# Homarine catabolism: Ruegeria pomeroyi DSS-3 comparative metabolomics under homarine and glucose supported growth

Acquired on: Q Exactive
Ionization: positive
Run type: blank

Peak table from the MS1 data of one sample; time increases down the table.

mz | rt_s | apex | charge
228.069 | 6 | 1.7e5 | -
210.058 | 6 | 1.6e5 | -
103.087 | 6 | 1.2e5 | -
170.027 | 6 | 1.1e5 | -
226.053 | 6 | 4.5e4 | -
109.065 | 6 | 2.2e4 | -
149.082 | 7 | 1.8e5 | -
100.040 | 7 | 1.7e5 | -
113.060 | 7 | 1.5e5 | -
391.284 | 7 | 1.4e5 | 1
70.066 | 7 | 1.3e5 | -
138.066 | 7 | 1.3e5 | -
115.076 | 7 | 1.2e5 | -
102.055 | 7 | 1.1e5 | -
97.029 | 7 | 1.1e5 | -
95.019 | 7 | 1.0e5 | -
109.102 | 7 | 9.5e4 | -
130.098 | 7 | 8.2e4 | -
114.055 | 7 | 8.1e4 | -
143.107 | 7 | 6.7e4 | -
127.050 | 7 | 5.6e4 | -
154.061 | 7 | 4.9e4 | -
150.066 | 7 | 3.7e4 | -
108.045 | 7 | 3.5e4 | -
105.070 | 7 | 3.0e4 | -
142.098 | 8 | 1.8e5 | -
115.087 | 8 | 1.8e5 | -
154.098 | 8 | 1.7e5 | -
116.107 | 8 | 1.7e5 | -
122.072 | 8 | 1.6e5 | -
153.077 | 8 | 1.6e5 | -
99.092 | 8 | 1.4e5 | -
111.067 | 8 | 1.4e5 | -
117.066 | 8 | 1.4e5 | -
139.087 | 8 | 1.3e5 | -
259.148 | 8 | 1.2e5 | -
151.098 | 8 | 1.2e5 | -
136.087 | 8 | 1.2e5 | -
181.109 | 8 | 1.2e5 | -
143.082 | 8 | 1.1e5 | -
